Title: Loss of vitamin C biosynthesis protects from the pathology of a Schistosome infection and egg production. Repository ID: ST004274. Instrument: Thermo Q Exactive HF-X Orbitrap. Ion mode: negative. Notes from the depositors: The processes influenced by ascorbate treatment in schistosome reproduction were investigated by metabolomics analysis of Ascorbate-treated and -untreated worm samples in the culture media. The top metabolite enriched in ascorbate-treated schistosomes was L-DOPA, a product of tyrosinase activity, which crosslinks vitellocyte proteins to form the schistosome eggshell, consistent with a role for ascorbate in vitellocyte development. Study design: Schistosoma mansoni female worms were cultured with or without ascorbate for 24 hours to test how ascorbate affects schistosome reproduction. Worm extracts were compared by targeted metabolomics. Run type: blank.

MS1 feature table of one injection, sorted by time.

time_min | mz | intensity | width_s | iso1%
2.98 | 124.004 | 7.4e4 | 13 | -
2.98 | 105.019 | 7.3e4 | 13 | -
3.00 | 208.119 | 3.2e5 | 6 | -
3.00 | 352.925 | 2.4e5 | 7 | -
3.00 | 208.010 | 2.0e5 | 17 | -
3.00 | 308.116 | 1.9e5 | 19 | -
3.00 | 210.069 | 1.7e5 | 17 | -
3.00 | 439.119 | 1.4e5 | 20 | -
3.00 | 233.022 | 1.3e5 | 29 | -
3.00 | 246.057 | 1.3e5 | 24 | -
3.00 | 255.157 | 9.9e4 | 13 | -
3.00 | 244.076 | 7.3e4 | 18 | -
3.02 | 109.942 | 2.5e5 | 31 | -
3.02 | 173.957 | 2.2e5 | 44 | -
3.02 | 135.015 | 1.8e5 | 7 | -
3.02 | 299.026 | 1.5e5 | 32 | -
3.02 | 208.071 | 1.3e5 | 20 | -
3.02 | 175.061 | 7.5e4 | 8 | -
3.04 | 155.037 | 1.5e5 | 23 | -
3.04 | 242.013 | 1.1e5 | 18 | -
3.04 | 190.072 | 1.1e5 | 22 | -
3.04 | 229.083 | 9.2e4 | 26 | -
3.04 | 211.064 | 9.2e4 | 34 | -
3.04 | 154.998 | 8.6e4 | 15 | -
3.04 | 201.904 | 8.1e4 | 20 | -
3.04 | 218.052 | 7.7e4 | 6 | -
3.05 | 157.006 | 1.8e5 | 22 | -
3.05 | 142.957 | 9.7e4 | 24 | -
3.05 | 233.924 | 8.8e4 | 24 | -
3.05 | 128.037 | 8.5e4 | 33 | -
3.05 | 122.035 | 7.8e4 | 9 | -
3.07 | 208.010 | 1.3e5 | 13 | -
3.07 | 154.967 | 1.3e5 | 14 | -
3.07 | 151.903 | 1.3e5 | 11 | -
3.07 | 98.967 | 1.1e5 | 5 | -
3.07 | 94.964 | 1.1e5 | 13 | -
3.07 | 139.040 | 8.5e4 | 10 | -
3.09 | 135.042 | 1.1e5 | 11 | -
3.09 | 147.030 | 9.0e4 | 23 | -
3.11 | 96.970 | 3.5e5 | 13 | -
3.11 | 337.236 | 1.8e5 | 30 | -
3.11 | 138.941 | 1.5e5 | 24 | -
3.11 | 118.992 | 1.5e5 | 46 | -
3.11 | 254.907 | 1.2e5 | 29 | -
3.11 | 158.082 | 1.2e5 | 58 | -
3.11 | 306.042 | 1.2e5 | 23 | -
3.11 | 160.911 | 1.2e5 | 48 | -
3.11 | 133.051 | 1.1e5 | 6 | -
3.11 | 365.267 | 1.1e5 | 26 | -
3.11 | 141.056 | 8.8e4 | 35 | -
3.11 | 236.106 | 8.3e4 | 10 | -
3.11 | 154.014 | 8.2e4 | 11 | -
3.13 | 83.025 | 1.2e6 | 5 | -
3.13 | 131.035 | 3.8e5 | 32 | -
3.13 | 353.035 | 3.4e5 | 14 | -
3.13 | 136.948 | 2.2e5 | 17 | -
3.13 | 130.957 | 1.9e5 | 14 | -
3.13 | 171.832 | 1.4e5 | 8 | -
3.13 | 92.928 | 1.1e5 | 51 | -
3.13 | 126.031 | 9.0e4 | 49 | -
3.15 | 377.027 | 1.9e5 | 21 | -
3.15 | 208.059 | 1.8e5 | 39 | -
3.15 | 225.410 | 1.5e5 | 23 | -
3.15 | 255.157 | 9.2e4 | 24 | -
3.15 | 357.051 | 9.2e4 | 15 | -
3.15 | 234.922 | 7.9e4 | 21 | -
3.15 | 239.140 | 7.9e4 | 10 | -
3.15 | 159.894 | 7.8e4 | 9 | -
3.15 | 153.056 | 7.8e4 | 11 | -
3.15 | 77.970 | 7.6e4 | 13 | -
3.17 | 117.056 | 6.2e5 | 48 | -
3.17 | 222.044 | 5.7e5 | 45 | -
3.17 | 136.991 | 2.6e5 | 42 | -
3.17 | 173.045 | 2.6e5 | 19 | -
3.17 | 274.120 | 2.3e5 | 22 | -
3.17 | 140.986 | 1.9e5 | 10 | -
3.17 | 217.003 | 1.6e5 | 34 | -
3.17 | 79.957 | 1.6e5 | 22 | -
3.17 | 94.963 | 1.4e5 | 21 | -
3.17 | 244.130 | 1.4e5 | 11 | -
3.17 | 88.264 | 1.2e5 | 20 | -
3.17 | 283.192 | 1.2e5 | 18 | -
3.17 | 353.026 | 1.2e5 | 17 | -
3.17 | 198.954 | 1.2e5 | 33 | -
3.17 | 415.023 | 1.2e5 | 21 | -
3.17 | 244.986 | 1.1e5 | 25 | -
3.17 | 259.076 | 1.0e5 | 38 | -
3.17 | 179.054 | 8.9e4 | 26 | -
3.17 | 161.082 | 8.7e4 | 23 | -
3.17 | 202.903 | 7.6e4 | 34 | -
3.17 | 157.989 | 7.4e4 | 17 | -
3.19 | 106.041 | 8.0e5 | 11 | -
3.19 | 99.009 | 4.2e5 | 82 | -
3.19 | 411.008 | 4.1e5 | 7 | -
3.19 | 435.052 | 3.7e5 | 20 | 39
3.19 | 298.943 | 2.6e5 | 7 | -
3.19 | 352.041 | 2.3e5 | 15 | -
3.19 | 218.986 | 1.9e5 | 8 | -
3.19 | 232.979 | 1.9e5 | 39 | -
3.19 | 209.989 | 1.8e5 | 28 | -
3.19 | 203.033 | 1.8e5 | 38 | -
3.19 | 135.075 | 1.7e5 | 6 | -
3.19 | 174.955 | 1.6e5 | 11 | -
3.19 | 170.997 | 1.6e5 | 36 | -
3.19 | 102.056 | 1.6e5 | 9 | -
3.19 | 214.145 | 1.4e5 | 14 | -
3.19 | 586.119 | 1.3e5 | 17 | -
3.19 | 310.902 | 1.3e5 | 29 | -
3.19 | 127.076 | 1.2e5 | 8 | -
3.19 | 194.989 | 1.2e5 | 13 | -
3.19 | 193.023 | 1.2e5 | 14 | -
3.19 | 125.024 | 1.2e5 | 30 | -
3.19 | 213.150 | 9.9e4 | 25 | -
3.19 | 89.026 | 9.2e4 | 30 | -
3.19 | 130.023 | 8.9e4 | 25 | -
3.19 | 751.069 | 8.8e4 | 9 | -
3.19 | 138.944 | 8.3e4 | 22 | -
3.19 | 241.145 | 8.0e4 | 22 | -
3.19 | 88.514 | 7.6e4 | 14 | -
3.19 | 270.935 | 7.5e4 | 20 | -
3.21 | 124.991 | 8.4e5 | 15 | -
3.21 | 95.980 | 4.3e5 | 45 | -
3.21 | 75.009 | 4.0e5 | 30 | -
3.21 | 160.869 | 2.8e5 | 10 | -
3.21 | 162.866 | 2.5e5 | 13 | -
3.21 | 88.263 | 2.4e5 | 18 | -
3.21 | 192.067 | 2.4e5 | 70 | -
3.21 | 127.040 | 1.9e5 | 22 | -
3.21 | 151.903 | 1.9e5 | 14 | -
3.21 | 142.026 | 1.5e5 | 6 | -
3.21 | 413.004 | 1.5e5 | 8 | -
3.21 | 154.051 | 1.3e5 | 46 | -
3.21 | 426.981 | 1.3e5 | 17 | -
3.21 | 168.050 | 1.3e5 | 10 | -
3.21 | 84.991 | 1.1e5 | 24 | -
3.21 | 136.974 | 1.1e5 | 32 | -
3.21 | 194.940 | 1.1e5 | 24 | -
3.21 | 448.963 | 8.6e4 | 7 | -
3.21 | 157.994 | 8.6e4 | 13 | -
3.21 | 135.916 | 8.2e4 | 22 | -
3.21 | 121.054 | 8.1e4 | 19 | -
3.21 | 160.893 | 7.6e4 | 36 | -
3.23 | 156.998 | 3.8e5 | 16 | -
3.23 | 584.103 | 2.8e5 | 20 | -
3.23 | 745.061 | 2.3e5 | 11 | 39
3.23 | 244.965 | 1.1e5 | 16 | -
3.23 | 240.161 | 1.1e5 | 25 | -
3.23 | 195.046 | 1.0e5 | 17 | -
3.23 | 137.991 | 9.0e4 | 26 | -
3.23 | 308.187 | 8.6e4 | 37 | -
3.23 | 227.093 | 8.3e4 | 34 | -
3.25 | 353.175 | 4.7e5 | 19 | -
3.25 | 353.069 | 2.0e5 | 18 | -
3.25 | 353.029 | 1.6e5 | 11 | -
3.25 | 201.025 | 7.7e4 | 31 | -
3.25 | 156.067 | 7.3e4 | 28 | -
3.26 | 729.087 | 8.7e5 | 13 | 33
3.26 | 473.008 | 2.3e5 | 18 | -
3.26 | 192.088 | 1.5e5 | 19 | -
3.26 | 600.077 | 1.2e5 | 9 | -
3.26 | 128.933 | 1.2e5 | 13 | -
3.26 | 234.064 | 1.0e5 | 22 | -
3.26 | 430.997 | 9.9e4 | 15 | -
3.28 | 352.925 | 8.5e5 | 16 | 13
3.28 | 564.137 | 5.6e5 | 18 | 37
3.28 | 457.034 | 2.7e5 | 21 | -
3.28 | 96.977 | 2.7e5 | 21 | -
3.28 | 132.923 | 2.0e5 | 20 | -
3.28 | 432.989 | 8.7e4 | 14 | -
3.28 | 585.106 | 8.4e4 | 17 | -
3.28 | 112.012 | 7.2e4 | 21 | -
3.30 | 353.036 | 4.0e5 | 12 | -
3.30 | 126.936 | 1.3e5 | 12 | -
3.30 | 242.985 | 8.8e4 | 28 | -
3.32 | 130.944 | 7.6e5 | 14 | -
3.32 | 116.921 | 1.2e5 | 9 | -
3.32 | 233.924 | 1.1e5 | 10 | -
3.32 | 354.068 | 1.1e5 | 8 | -
3.32 | 105.019 | 1.0e5 | 43 | -
3.32 | 169.062 | 9.6e4 | 32 | -
3.32 | 198.054 | 9.0e4 | 29 | -
3.32 | 147.030 | 8.7e4 | 24 | -
3.34 | 115.921 | 9.5e5 | 15 | -
3.34 | 162.077 | 5.4e5 | 23 | -
3.34 | 159.066 | 4.2e5 | 21 | -
3.34 | 158.046 | 1.4e5 | 15 | -
3.34 | 134.895 | 1.2e5 | 9 | -
3.34 | 121.005 | 9.5e4 | 37 | -
3.34 | 131.944 | 9.1e4 | 13 | -
3.34 | 142.996 | 8.5e4 | 17 | -
3.36 | 210.088 | 6.5e5 | 26 | -
3.36 | 352.065 | 5.9e5 | 22 | -
3.36 | 138.987 | 3.4e5 | 28 | -
3.36 | 186.056 | 3.0e5 | 15 | -
3.36 | 255.238 | 1.9e5 | 9 | -
3.36 | 247.072 | 1.4e5 | 18 | -
3.36 | 144.066 | 1.3e5 | 33 | -
3.36 | 448.307 | 1.3e5 | 16 | -
3.36 | 179.054 | 1.2e5 | 7 | -
3.36 | 140.986 | 1.1e5 | 30 | -
